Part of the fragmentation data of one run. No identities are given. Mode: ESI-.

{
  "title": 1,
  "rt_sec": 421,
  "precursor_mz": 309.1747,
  "ions": [[183.013,5],[270.198,4],[309.175,100]]
}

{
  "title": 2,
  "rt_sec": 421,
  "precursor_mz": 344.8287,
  "ions": [[126.904,100],[297.234,9],[297.245,12],[343.285,10],[344.828,54]]
}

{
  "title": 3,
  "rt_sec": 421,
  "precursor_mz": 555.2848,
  "ions": [[126.906,17],[555.285,100]]
}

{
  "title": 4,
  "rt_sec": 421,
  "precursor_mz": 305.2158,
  "ions": [[289.165,32],[305.218,100]]
}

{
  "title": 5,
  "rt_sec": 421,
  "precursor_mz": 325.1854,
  "ions": [[198.038,9],[325.185,100]]
}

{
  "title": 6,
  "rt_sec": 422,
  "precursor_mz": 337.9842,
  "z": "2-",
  "ions": [[114.926,44],[116.928,16],[224.094,16],[266.249,15],[293.208,17],[302.011,18],[340.258,15],[451.113,31],[453.107,29],[454.106,16],[455.124,15],[487.088,83],[489.086,49],[491.085,45],[492.089,22],[523.066,96],[524.068,35],[525.062,100],[526.063,37],[527.055,40],[528.066,30],[559.043,63],[560.051,15],[561.040,82],[562.037,34],[563.034,53],[565.040,16],[640.993,19]]
}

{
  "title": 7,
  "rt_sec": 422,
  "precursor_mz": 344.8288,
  "ions": [[126.905,100],[297.235,6],[297.244,13],[298.251,9],[343.285,6],[344.826,34]]
}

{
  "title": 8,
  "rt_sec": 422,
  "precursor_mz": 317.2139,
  "ions": [[121.062,7],[121.068,5],[121.100,8],[127.075,5],[129.054,6],[167.108,14],[227.145,7],[317.213,100]]
}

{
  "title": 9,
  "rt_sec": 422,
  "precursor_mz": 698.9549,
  "ions": [[126.906,8],[311.170,11],[559.043,10],[560.052,12],[562.041,10],[601.012,14],[660.962,8],[662.975,11],[696.959,27],[698.957,100]]
}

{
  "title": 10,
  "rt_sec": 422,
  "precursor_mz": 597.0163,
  "ions": [[126.905,98],[530.951,100]]
}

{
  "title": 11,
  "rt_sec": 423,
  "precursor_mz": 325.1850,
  "ions": [[183.014,4],[325.185,100]]
}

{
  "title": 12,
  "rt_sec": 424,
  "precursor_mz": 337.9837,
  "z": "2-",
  "ions": [[114.926,44],[169.048,14],[293.211,14],[313.010,15],[321.246,13],[348.982,14],[415.133,21],[451.114,51],[453.109,28],[487.088,65],[488.095,14],[489.086,56],[490.085,13],[491.083,15],[523.066,100],[525.064,83],[526.064,43],[527.061,38],[528.066,14],[529.049,14],[529.066,17],[559.038,50],[560.044,13],[561.037,58],[562.039,18],[563.035,39],[564.039,18],[605.025,18]]
}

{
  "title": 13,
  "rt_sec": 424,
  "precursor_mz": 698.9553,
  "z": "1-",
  "ions": [[126.906,9],[183.103,8],[299.206,7],[309.178,9],[563.037,7],[600.014,10],[601.004,7],[662.977,10],[696.959,20],[697.368,8],[698.952,100]]
}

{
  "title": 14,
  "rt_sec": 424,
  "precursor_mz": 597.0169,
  "ions": [[126.906,100]]
}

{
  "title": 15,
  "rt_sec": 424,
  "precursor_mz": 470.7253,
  "ions": [[126.905,57],[470.725,100]]
}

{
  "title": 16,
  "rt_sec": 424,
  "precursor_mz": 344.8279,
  "ions": [[126.905,100],[171.104,11],[297.240,19],[299.167,12],[344.828,36]]
}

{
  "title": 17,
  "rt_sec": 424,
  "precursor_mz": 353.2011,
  "ions": [[225.221,8],[353.201,100]]
}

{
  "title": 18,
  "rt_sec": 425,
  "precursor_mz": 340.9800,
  "ions": [[297.241,100]]
}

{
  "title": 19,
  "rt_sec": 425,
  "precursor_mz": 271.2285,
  "ions": [[271.172,100]]
}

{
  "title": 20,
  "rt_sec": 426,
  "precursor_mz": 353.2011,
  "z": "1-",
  "ions": [[220.149,4],[353.201,100]]
}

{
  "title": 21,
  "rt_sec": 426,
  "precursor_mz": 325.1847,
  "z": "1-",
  "ions": [[183.013,7],[325.185,100]]
}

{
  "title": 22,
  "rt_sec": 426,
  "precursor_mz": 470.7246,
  "ions": [[116.928,11],[126.905,90],[412.308,10],[470.724,100]]
}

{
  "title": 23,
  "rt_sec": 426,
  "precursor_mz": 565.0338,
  "ions": [[114.926,40],[116.929,40],[455.106,50],[456.107,44],[457.112,40],[491.085,60],[493.079,68],[528.064,41],[529.057,100],[531.056,44],[565.030,60]]
}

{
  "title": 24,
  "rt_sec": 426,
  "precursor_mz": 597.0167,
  "ions": [[126.906,100]]
}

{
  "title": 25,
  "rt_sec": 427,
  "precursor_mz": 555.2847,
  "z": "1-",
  "ions": [[126.908,6],[555.286,100]]
}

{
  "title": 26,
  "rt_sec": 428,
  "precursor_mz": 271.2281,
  "ions": [[271.165,100]]
}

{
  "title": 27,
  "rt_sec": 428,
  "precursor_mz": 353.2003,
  "ions": [[321.201,9],[353.196,100]]
}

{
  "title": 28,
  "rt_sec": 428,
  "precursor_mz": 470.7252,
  "ions": [[126.905,51],[325.185,23],[409.262,17],[470.724,100]]
}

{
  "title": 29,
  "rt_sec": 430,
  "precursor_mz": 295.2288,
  "ions": [[222.159,9],[279.240,18],[295.230,100]]
}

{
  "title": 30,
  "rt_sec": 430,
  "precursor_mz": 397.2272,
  "ions": [[325.151,14],[334.238,39],[352.246,27],[353.250,16],[397.226,100]]
}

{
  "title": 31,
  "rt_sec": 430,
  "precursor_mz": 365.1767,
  "ions": [[319.224,100],[326.191,65]]
}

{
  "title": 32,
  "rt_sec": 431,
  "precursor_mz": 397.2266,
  "ions": [[126.906,9],[312.174,8],[334.236,15],[352.247,10],[397.227,100]]
}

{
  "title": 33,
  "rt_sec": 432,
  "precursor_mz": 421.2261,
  "ions": [[126.904,67],[421.229,100]]
}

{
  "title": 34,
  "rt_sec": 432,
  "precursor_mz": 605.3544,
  "ions": [[116.929,35],[126.906,80],[235.080,25],[253.094,46],[255.234,64],[293.181,40],[307.157,26],[367.123,27],[605.359,100]]
}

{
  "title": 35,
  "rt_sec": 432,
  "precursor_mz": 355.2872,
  "ions": [[185.115,33],[293.182,24],[293.287,100],[337.276,37],[355.285,69]]
}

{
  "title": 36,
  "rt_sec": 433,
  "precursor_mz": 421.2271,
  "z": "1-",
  "ions": [[126.907,30],[421.227,100]]
}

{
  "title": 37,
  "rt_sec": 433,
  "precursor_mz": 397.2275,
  "ions": [[126.902,18],[397.226,100]]
}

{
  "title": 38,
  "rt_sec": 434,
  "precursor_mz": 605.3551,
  "ions": [[126.905,76],[255.231,100],[605.349,54]]
}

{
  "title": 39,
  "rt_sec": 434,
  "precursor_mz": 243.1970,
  "ions": [[197.192,100],[243.194,23]]
}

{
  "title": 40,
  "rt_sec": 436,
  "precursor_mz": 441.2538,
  "ions": [[297.244,32],[441.252,100]]
}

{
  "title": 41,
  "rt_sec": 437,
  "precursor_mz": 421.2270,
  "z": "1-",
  "ions": [[325.185,21],[421.226,100]]
}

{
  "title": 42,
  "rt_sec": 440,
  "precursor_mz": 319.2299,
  "ions": [[301.214,6],[319.228,100]]
}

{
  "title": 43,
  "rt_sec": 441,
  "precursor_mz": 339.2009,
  "ions": [[295.228,4],[339.200,100]]
}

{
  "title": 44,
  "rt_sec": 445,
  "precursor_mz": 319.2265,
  "ions": [[168.105,6],[319.227,100]]
}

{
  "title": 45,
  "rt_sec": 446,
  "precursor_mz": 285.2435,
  "ions": [[225.186,100]]
}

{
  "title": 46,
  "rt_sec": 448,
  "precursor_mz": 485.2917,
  "ions": [[101.022,62],[126.905,85],[157.051,70],[157.077,26],[175.060,100],[187.149,34],[327.231,76],[339.204,28]]
}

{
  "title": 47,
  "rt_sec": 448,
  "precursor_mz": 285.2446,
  "ions": [[225.187,100]]
}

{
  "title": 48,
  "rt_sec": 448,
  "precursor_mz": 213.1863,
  "ions": [[213.187,100]]
}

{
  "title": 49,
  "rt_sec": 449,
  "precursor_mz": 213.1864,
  "ions": [[213.187,100]]
}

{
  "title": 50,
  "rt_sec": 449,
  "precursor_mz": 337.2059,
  "ions": [[184.019,7],[206.275,10],[209.159,9],[337.207,100]]
}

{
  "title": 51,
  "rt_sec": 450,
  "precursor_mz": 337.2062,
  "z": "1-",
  "ions": [[337.206,100],[337.274,5]]
}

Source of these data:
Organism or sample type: Asparagopsis taxiformis
MS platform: Bruker timsTOF
Material: gametophyte thalli
Sampling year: 2022
Time: Spring
Sample: site: Shikmona; chromatography: Reversed phase; Phenomenex Kinetex C18 (50 x 2.1mm,1.7um)
Project: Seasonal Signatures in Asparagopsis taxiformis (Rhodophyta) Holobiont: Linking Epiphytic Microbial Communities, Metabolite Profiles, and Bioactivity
